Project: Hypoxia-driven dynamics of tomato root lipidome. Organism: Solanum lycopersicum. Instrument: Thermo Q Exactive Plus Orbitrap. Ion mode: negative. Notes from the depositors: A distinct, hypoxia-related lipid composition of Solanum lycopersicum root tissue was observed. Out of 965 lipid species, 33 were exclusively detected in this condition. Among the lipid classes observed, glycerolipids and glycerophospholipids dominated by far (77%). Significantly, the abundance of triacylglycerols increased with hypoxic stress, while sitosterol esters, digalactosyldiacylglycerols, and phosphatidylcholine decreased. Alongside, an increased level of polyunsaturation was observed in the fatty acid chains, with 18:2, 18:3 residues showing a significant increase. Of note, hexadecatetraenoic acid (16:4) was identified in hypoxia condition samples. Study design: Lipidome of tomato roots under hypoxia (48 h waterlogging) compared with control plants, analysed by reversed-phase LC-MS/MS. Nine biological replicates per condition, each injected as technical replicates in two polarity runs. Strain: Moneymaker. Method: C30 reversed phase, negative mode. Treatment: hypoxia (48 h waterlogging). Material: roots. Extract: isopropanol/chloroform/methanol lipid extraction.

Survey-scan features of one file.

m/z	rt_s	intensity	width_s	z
100.9245	427	2.5e5	12	-
113.0226	428	1.2e5	7	-
115.9151	428	6.9e4	12	-
832.8308	428	9.0e4	19	-
112.9804	428	9.0e4	6	-
158.9896	429	8.4e4	5	-
115.9592	430	7.2e4	13	-
561.3794	431	3.4e5	9	1
117.9177	431	3.2e5	5	-
605.4059	431	3.0e5	7	1
130.9277	431	2.2e5	7	-
607.3852	431	7.2e4	8	1
113.9875	431	3.6e5	3	-
440.1870	431	1.6e5	7	1
395.1892	431	9.0e4	6	1
113.9875	433	3.6e5	5	-
113.0233	433	1.2e5	7	-
144.9279	433	7.4e4	16	-
115.9604	433	6.9e4	8	-
417.8756	436	1.4e5	35	1
112.9456	436	1.1e5	15	-
158.9896	436	7.9e4	5	-
117.9177	437	3.4e5	5	-
112.9809	437	1.1e5	10	-
112.9801	437	1.0e5	14	-
134.0459	437	8.4e4	4	-
129.0180	437	7.9e4	101	-
113.0237	438	8.3e4	3	-
144.9797	438	6.6e4	8	-
117.9177	440	3.5e5	2	-
173.9252	440	1.9e5	64	-
257.9084	440	1.6e5	64	-
133.9223	440	4.6e5	20	-
144.9281	440	7.5e4	15	-
117.9177	441	3.5e5	4	-
130.9276	441	2.1e5	12	-
115.9152	441	8.8e4	16	-
144.9162	441	7.1e4	11	-
156.9799	442	4.2e5	9	-
605.4058	442	1.9e5	20	-
101.9226	442	8.7e4	69	-
144.8659	442	6.7e4	13	-
115.9156	444	8.0e4	14	-
144.9161	444	6.7e4	9	-
115.9602	445	8.4e4	7	1
144.9780	445	7.2e4	6	-
606.4092	445	8.2e4	19	-
610.4088	447	9.3e4	10	1
112.9802	447	8.2e4	7	-
158.9896	448	7.3e4	21	-
113.0239	448	7.2e4	3	-
113.9248	449	6.0e5	23	-
100.9245	449	3.0e5	6	-
115.8785	449	8.1e4	10	-
115.9149	449	7.5e4	5	-
112.9802	451	9.3e4	7	-
882.8593	451	6.8e4	26	-
115.9152	451	9.2e4	11	-
133.9223	452	5.1e5	41	-
114.9327	452	3.4e5	54	-
131.9143	452	2.5e5	62	-
134.9205	452	1.4e5	32	-
113.0227	452	1.3e5	5	-
115.9592	452	8.5e4	7	-
112.9803	453	8.2e4	7	-
100.9244	454	3.0e5	3	-
144.9281	454	7.3e4	5	-
156.9799	455	5.0e5	18	-
112.9801	455	8.7e4	7	-
134.0459	455	8.4e4	5	-
792.4819	457	1.8e5	10	1
100.9245	457	2.8e5	4	-
144.9163	457	7.1e4	14	-
115.9152	460	7.9e4	16	-
580.3619	461	3.6e5	11	1
134.9205	461	1.4e5	11	-
112.9801	461	9.7e4	16	-
144.8657	461	7.1e4	9	-
117.9177	462	3.4e5	6	-
522.3562	462	4.6e5	7	1
101.9399	462	1.3e5	33	-
449.3635	463	2.6e5	8	1
130.9277	463	2.3e5	47	-
115.9159	463	8.8e4	7	-
115.9598	463	8.7e4	8	-
102.9308	463	8.3e4	4	-
144.9281	463	8.0e4	14	-
909.8771	463	7.8e4	29	-
115.8779	464	6.6e4	13	-
144.9789	466	7.3e4	6	-
734.4767	466	8.0e4	9	1
115.9149	468	6.7e4	4	-
923.5051	468	8.2e4	12	1
912.8695	469	8.3e4	29	-
894.8229	470	9.8e4	25	-
896.8202	471	7.3e4	25	1
144.9279	471	6.9e4	12	-
744.4824	472	7.3e4	9	-
117.9177	472	2.9e5	3	-
112.9799	473	1.0e5	8	-
113.9875	474	3.7e5	33	-
114.9327	474	2.8e5	9	-
906.8780	474	1.8e5	31	1
910.8723	474	1.7e5	26	-
904.8808	474	1.2e5	26	-
112.9450	474	1.1e5	8	-
892.8259	474	9.6e4	26	-
840.5393	474	8.0e4	24	1
144.8653	474	6.6e4	12	-
327.2904	475	1.9e5	9	-
704.4291	475	1.1e5	9	1
794.8973	479	8.4e4	34	-
115.9153	480	6.9e4	8	-
796.8948	480	6.7e4	31	-
669.4586	481	1.0e5	6	1
112.9805	481	9.9e4	27	-
117.9177	482	2.8e5	4	-
112.9462	483	8.7e4	7	-
113.0239	483	7.4e4	3	-
113.9875	485	3.6e5	7	-
112.9803	487	1.2e5	10	-
399.3480	487	1.2e5	8	1
115.9151	487	7.6e4	16	-
792.9004	488	8.8e4	30	-
428.1870	489	4.8e5	14	1
117.9177	489	3.2e5	6	-
542.1643	489	1.6e5	11	1
112.9883	490	1.4e5	113	-
112.9805	490	1.1e5	7	-
144.9283	491	7.1e4	31	-
113.9875	492	4.3e5	6	-
100.9245	492	2.6e5	6	-
146.9223	492	1.2e5	16	-
158.9674	492	9.0e4	13	-
144.9163	492	6.6e4	17	-
280.8982	493	8.2e4	15	-
336.8554	493	7.9e4	24	1
117.9177	495	3.7e5	4	-
113.0227	495	1.6e5	7	-
115.9593	495	7.4e4	23	-
944.8514	495	6.9e4	20	-
248.9602	495	1.7e5	14	-
112.9802	495	1.2e5	7	-
158.9896	495	8.9e4	46	-
113.9248	496	5.5e5	11	-
115.9153	496	8.0e4	17	-
114.9327	496	3.2e5	29	-
593.4059	496	1.9e5	8	1
383.1895	497	5.0e5	13	1
100.9245	497	2.4e5	6	-
158.9680	497	1.1e5	22	-
158.9689	498	9.7e4	13	-
159.0387	498	9.1e4	10	-
133.9223	499	5.2e5	45	-
158.9087	499	8.8e4	19	-
121.0281	501	3.0e5	293	-
113.9875	507	3.9e5	11	-
624.4245	507	5.0e5	19	1
131.9143	507	1.8e5	3	-
113.0233	509	1.4e5	5	-
261.9141	510	7.7e4	28	-
619.4214	511	2.9e5	18	1
856.8895	511	1.5e5	15	1
146.9223	511	1.3e5	28	-
399.3478	511	8.5e4	8	-
854.8926	512	1.3e5	11	1
858.8869	512	1.3e5	11	-
113.0224	512	1.2e5	5	-
112.9803	512	1.0e5	8	-
113.9248	514	4.8e5	23	-
114.9326	514	2.2e5	6	-
970.8671	515	1.9e5	24	-
837.4827	515	1.1e5	6	1
974.8616	515	1.1e5	21	-
966.8726	516	9.2e4	22	-
853.4872	517	3.2e5	6	1
968.8700	517	1.6e5	24	-
113.9875	519	4.4e5	7	-
100.9245	519	2.3e5	14	-
972.8643	519	1.6e5	21	-
112.9460	519	1.3e5	9	-
971.8692	519	9.9e4	18	-
796.5038	519	8.2e4	11	-
113.0233	520	1.5e5	8	-
594.3776	521	1.9e5	11	-
112.9800	521	1.2e5	10	-
257.9083	521	1.1e5	31	-
794.4978	521	6.0e5	8	1
158.9896	521	8.9e4	24	-
973.8664	521	8.4e4	17	-
969.8724	521	7.8e4	16	-
595.3810	523	7.6e4	9	1
633.4370	523	7.0e4	13	1
112.9450	524	1.2e5	6	-
789.4792	524	1.2e5	7	-
113.0228	526	1.1e5	2	-
112.9807	526	1.1e5	4	-
100.9244	526	2.2e5	7	-
115.9149	529	8.2e4	8	-
303.8984	530	3.8e5	27	1
